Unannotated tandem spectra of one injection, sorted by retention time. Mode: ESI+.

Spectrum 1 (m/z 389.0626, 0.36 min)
strong: 195.025	116.961. weak: 371.032	217.004	216.978	134.970.

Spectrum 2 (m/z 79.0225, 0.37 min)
strong: 79.020	63.997. weak: 62.988	62.017	61.010.

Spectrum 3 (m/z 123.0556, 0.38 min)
strong: 123.056	80.051. weak: 106.029	96.045	78.035	53.042.

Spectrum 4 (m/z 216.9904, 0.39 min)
strong: 216.991	135.004. weak: 200.049	188.037	175.063	174.051	174.034	162.035	157.065	156.999	136.025	98.978.

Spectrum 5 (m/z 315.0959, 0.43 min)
strong: 315.095. weak: 298.176	297.210	297.126	280.199	261.200	255.162	255.114	254.974	240.088	232.993	232.964	227.118	195.138	183.090	163.113	101.064	59.064.

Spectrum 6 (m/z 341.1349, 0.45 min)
strong: 324.133	323.187	281.133	253.100	211.091	211.070	209.072	209.056	181.087	123.040	59.063. weak: 323.122	281.176	267.121	259.118	195.104	137.057	98.976.

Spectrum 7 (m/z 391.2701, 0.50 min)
strong: 391.266	374.241	307.213	289.202. weak: 373.256	373.054	356.220	356.168	291.174	233.145	223.156	177.086	149.021	137.071	125.093	122.102	59.062	57.076.

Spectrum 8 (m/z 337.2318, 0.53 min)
strong: 337.231	320.196. weak: 320.154	319.225	319.201	319.169	301.228	292.201	291.168	279.159	279.092	263.134	249.169	217.019	216.982	203.098	165.110	123.079.

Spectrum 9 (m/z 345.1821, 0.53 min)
strong: 345.178	327.171	242.119. weak: 328.090	328.075	327.213	310.211	285.152	268.153	265.130	242.135	240.105	228.103	169.091	137.092	113.057	95.085	59.064.

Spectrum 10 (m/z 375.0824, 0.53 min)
strong: 375.083	294.095. weak: 358.231	358.069	321.199	315.121	314.992	314.976	256.966	255.125	255.088	213.088	197.078	195.035	149.026	97.064	91.054	59.066.

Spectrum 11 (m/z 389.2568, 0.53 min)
strong: 389.256	195.036	116.968. weak: 371.238	371.053	354.268	333.192	329.164	315.181	259.118	134.977	123.077	59.062.

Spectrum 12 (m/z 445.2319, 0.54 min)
strong: 445.231	59.064. weak: 428.246	410.251	410.233	403.121	392.231	385.168	385.128	377.258	366.249	343.136	343.122	325.110	297.021	273.045	195.036	123.085.

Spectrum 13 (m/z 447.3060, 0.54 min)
strong: 447.304. weak: 430.307	430.224	429.280	412.281	412.237	411.281	394.221	387.234	387.166	387.092	384.256	253.087	217.019	195.035	137.098	123.081	59.063.

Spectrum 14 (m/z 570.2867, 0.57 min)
strong: 570.286	195.036. weak: 116.968.

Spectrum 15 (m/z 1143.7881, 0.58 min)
strong: 768.537	751.510	393.286	376.260. weak: 1143.787.

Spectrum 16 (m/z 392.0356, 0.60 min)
strong: 376.261. weak: 375.153	374.256	374.236	271.924	123.086.

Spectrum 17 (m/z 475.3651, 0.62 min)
strong: 475.363	376.260. weak: 415.209	100.113	59.062.

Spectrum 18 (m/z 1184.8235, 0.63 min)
strong: 809.562	434.312. weak: 1184.810.

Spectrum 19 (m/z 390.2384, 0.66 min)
strong: 390.241	373.253	372.230	355.216	316.202	196.040	195.036	116.968. weak: 373.222	372.059	355.157	329.960	306.178	292.201	209.126	117.975	95.088	59.063.

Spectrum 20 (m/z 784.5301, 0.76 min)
strong: 393.285	392.253	376.259. weak: 784.524	767.506	374.244.

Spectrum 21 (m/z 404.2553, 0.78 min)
strong: 387.190	331.130. weak: 404.252	376.255	374.230	369.264	369.171	320.199	299.941	292.204	275.067	231.081	175.016.

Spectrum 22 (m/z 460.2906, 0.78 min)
strong: 460.288	392.252	374.247. weak: 443.303	443.262	442.248	308.211	308.194	305.205	255.203	219.138	119.095	107.087.

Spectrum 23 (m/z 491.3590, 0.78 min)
strong: 491.361	392.255	374.245	308.197. weak: 431.208	290.199	224.148	207.113	195.035	100.111.

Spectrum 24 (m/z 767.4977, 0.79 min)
strong: 767.504	392.253. weak: 415.233	409.282	376.260	374.240	308.200.

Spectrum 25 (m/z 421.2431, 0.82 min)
strong: 421.238	404.246	376.261	337.189	319.179	291.189	195.036. weak: 375.257	361.168	320.176	293.186	291.203	240.985	236.121	136.118	116.972	59.062	57.072.

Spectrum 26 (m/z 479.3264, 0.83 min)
strong: 392.252	374.261	358.958	308.195	216.941	195.035	59.063. weak: 392.275	256.967	116.968.

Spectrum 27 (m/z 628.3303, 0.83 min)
strong: 237.083	195.037. weak: 628.333	116.969.

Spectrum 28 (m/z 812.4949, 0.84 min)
strong: 812.485	627.522	392.253. weak: 795.498	752.130	692.065	616.403	421.310	414.231	393.259	374.244	308.197.

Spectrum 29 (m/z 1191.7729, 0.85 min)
strong: 800.525	783.500	409.281	392.254. weak: 1191.774	1174.738	800.208.

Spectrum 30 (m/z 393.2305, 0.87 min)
strong: 376.260. weak: 375.246	309.200	308.198	302.187.

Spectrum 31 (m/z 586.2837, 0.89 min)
strong: 586.282	195.036. weak: 392.252	116.968.

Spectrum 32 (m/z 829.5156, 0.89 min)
strong: 392.253. weak: 829.517	812.503	409.281	374.246.

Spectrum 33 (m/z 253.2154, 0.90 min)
strong: 195.037	116.968	59.063. weak: 253.219	197.119	134.978.

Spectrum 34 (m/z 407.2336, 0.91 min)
strong: 407.234	59.063. weak: 390.274	389.263	376.259	347.172	222.881	195.037.

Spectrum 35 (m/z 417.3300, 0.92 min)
strong: 417.326	400.262	315.139	297.139	255.128	237.114	59.062. weak: 375.165	359.164	357.039	337.310	320.293	315.189	315.154	273.138	257.152	195.034	109.096.

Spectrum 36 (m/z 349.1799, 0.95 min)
strong: 349.178	277.121	249.124. weak: 331.259	321.182	307.984	233.134	231.119	231.101	218.112	217.104	213.091	205.091	199.070	153.056	119.086	105.069	105.033.

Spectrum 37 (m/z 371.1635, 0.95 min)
strong: 371.162	268.265. weak: 354.235	329.022	313.120	311.154	311.001	303.168	294.155	292.998	264.929	195.141	195.038	175.016	139.111	123.089	116.968	59.063.

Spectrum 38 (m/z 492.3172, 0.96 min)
strong: 475.295	419.233	363.172	307.112. weak: 475.335	475.251	474.303	419.257	401.882	393.284	373.252	251.045	195.116	195.043	184.072	182.074.

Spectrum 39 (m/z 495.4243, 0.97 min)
strong: 495.428. weak: 478.323	477.291	453.181	437.377	437.360	435.213	435.179	419.363	402.337	375.150	374.933	349.168	331.160	301.180	195.039	98.976	59.063.

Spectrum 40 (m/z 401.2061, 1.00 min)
strong: 401.202	59.063. weak: 359.244	341.111	341.090	296.961	281.109	214.954.

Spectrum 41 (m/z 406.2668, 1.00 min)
strong: 389.228	388.248	322.210	322.167	304.169	224.140	223.066	198.092	133.105. weak: 333.194	181.159	141.093.

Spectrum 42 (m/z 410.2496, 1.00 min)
strong: 410.254	393.255	393.214	393.162	375.252	119.085. weak: 393.304	309.198	308.196	279.156	275.079	237.150	199.168	197.079	149.024	139.075	137.094	91.056.

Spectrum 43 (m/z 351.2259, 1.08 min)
strong: 334.190	277.090	59.062. weak: 333.273	316.178	291.240	259.078	232.982	231.116	202.093	193.062	157.098	144.089	135.119	119.084	106.073	91.055.

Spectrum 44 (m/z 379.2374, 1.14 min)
strong: 379.242	59.063. weak: 344.262	318.984	275.016	274.969	258.971	257.009	256.966	232.965	214.956	154.931	101.118	100.108.

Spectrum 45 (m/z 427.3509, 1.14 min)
strong: 409.246	386.186	367.207	315.197	59.062. weak: 161.139	81.069.

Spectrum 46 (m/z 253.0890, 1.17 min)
strong: 195.036	116.968	59.063. weak: 253.088	134.980	114.953.

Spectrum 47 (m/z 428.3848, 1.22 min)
strong: 428.384	411.289	393.340	375.291	59.064. weak: 411.348	411.325	411.302	411.264	411.175	393.299	393.267	319.256	207.189	195.034	149.131	121.100	113.093.

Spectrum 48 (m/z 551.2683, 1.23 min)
strong: 551.263. weak: 491.202	431.166	195.037	59.063.

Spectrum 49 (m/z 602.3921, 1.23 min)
strong: 544.339	184.074. weak: 602.386	540.239	526.327	479.180.

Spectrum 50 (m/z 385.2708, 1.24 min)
strong: 385.275	59.063. weak: 368.319	368.272	368.231	367.292	333.274	325.168	280.983	267.104	149.019	135.114	123.081	121.100	81.072	79.055	69.073	55.057.

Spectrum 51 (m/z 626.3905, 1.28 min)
strong: 568.338. weak: 626.391	503.185	184.073.

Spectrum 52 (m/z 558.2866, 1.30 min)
strong: 558.293. weak: 502.270	499.207	497.161	455.204	198.090	195.039	167.117.

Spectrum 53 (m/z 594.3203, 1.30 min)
strong: 594.315	453.323. weak: 535.252	411.253	196.035	195.044	195.032	184.074	157.050.

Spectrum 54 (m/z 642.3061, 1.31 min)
strong: 642.301	526.252	502.295	479.190	448.338	361.276	343.198. weak: 582.283	527.303	524.232	390.061	371.057	104.104.

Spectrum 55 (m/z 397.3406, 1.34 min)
strong: 397.344	256.968	59.063. weak: 380.255	379.289	361.306	361.277	337.203	337.076	284.148	277.024	274.987	216.947	150.029	123.116	109.105	99.083	55.057.

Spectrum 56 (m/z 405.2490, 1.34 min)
strong: 405.248	375.251	303.182	291.194. weak: 321.192	274.171	237.133	207.136	57.072.

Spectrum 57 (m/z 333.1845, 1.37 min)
strong: 333.184	255.138. weak: 237.125	227.143	213.127	211.149	209.133	197.097	196.123	194.106	179.086	169.100	167.090	157.100	143.085	142.077	119.087	91.056.

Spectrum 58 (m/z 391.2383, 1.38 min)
strong: 391.237	59.063. weak: 338.305	318.237	283.047	227.037	209.029	197.040	196.035	195.037	149.023.

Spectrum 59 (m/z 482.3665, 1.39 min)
strong: 482.362	288.289	227.201	184.073. weak: 465.377	465.337	464.309	429.318	283.172	133.088	104.106.

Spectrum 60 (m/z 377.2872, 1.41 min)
strong: 274.976	256.965. weak: 360.258	317.176	316.990	227.206	218.145	214.955	98.975.

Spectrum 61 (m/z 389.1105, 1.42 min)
strong: 195.036	116.968. weak: 371.053	281.052	134.980.

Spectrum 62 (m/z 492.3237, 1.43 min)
strong: 475.298	419.236	363.176	307.106. weak: 483.857	405.251	363.151	251.052	195.038.

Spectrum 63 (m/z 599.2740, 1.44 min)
strong: 599.268	405.255	195.037	184.073. weak: 540.264.

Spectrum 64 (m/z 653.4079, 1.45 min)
strong: 653.414	593.230	496.343	184.073. weak: 636.420	636.220	635.471	635.372	618.393	618.363	609.241	595.383	594.307	593.149	504.209	368.199	367.208	195.038.

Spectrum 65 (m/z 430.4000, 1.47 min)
strong: 430.400	59.063. weak: 413.287	413.279	395.360	395.315	395.269	384.341	377.340	377.306	377.241	341.181	311.301	233.157	209.121	123.118	123.080	109.105.

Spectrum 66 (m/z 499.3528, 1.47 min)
strong: 341.177	186.079	185.074	184.072. weak: 481.345	381.224	195.033.

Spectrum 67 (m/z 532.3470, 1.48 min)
strong: 452.398	435.365	391.276	389.265. weak: 532.352	515.270	390.281	390.266	184.073	157.056	133.092	103.041.

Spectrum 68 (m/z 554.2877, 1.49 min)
strong: 554.288	496.338	413.269	184.073. weak: 478.330.

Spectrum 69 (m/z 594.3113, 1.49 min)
strong: 594.306	400.339. weak: 552.289	534.291	478.258	475.203	449.204	435.316	431.188	419.190	369.216	362.348	236.985	184.078	162.949	104.110.

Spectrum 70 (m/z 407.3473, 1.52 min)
strong: 390.111	389.305	356.072	349.301	349.168	347.193	298.089	282.069	282.051	226.043	225.046	224.065	223.063	208.035	207.033	149.045	59.064. weak: 150.046.

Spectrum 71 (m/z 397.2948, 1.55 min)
strong: 380.214	337.205	256.965	216.953	184.074	150.027	149.024	59.063. weak: 380.198	379.311	319.196	295.047	295.027	274.974	271.149	234.959	216.968	71.088.

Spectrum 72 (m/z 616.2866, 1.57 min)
strong: 616.285	518.321	513.186. weak: 575.787	556.289	534.294	532.307	531.200	513.211	500.250	459.247	459.238	360.046	313.277	262.079	244.943	203.006	104.107.

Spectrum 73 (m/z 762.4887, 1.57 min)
strong: 762.490. weak: 744.461	704.412	702.330	702.300	702.263	700.333	658.323	656.270	599.137	568.351	568.329	553.184	518.318	518.292	507.108	459.251	184.073.

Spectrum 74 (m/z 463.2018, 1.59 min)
strong: 463.199	345.128. weak: 446.108	392.736	385.151	342.010	119.086.

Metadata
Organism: Mus musculus
Genotype: db/db diabetic
Method: positive ion mode
Health: diabetic
Material: Kidney
Data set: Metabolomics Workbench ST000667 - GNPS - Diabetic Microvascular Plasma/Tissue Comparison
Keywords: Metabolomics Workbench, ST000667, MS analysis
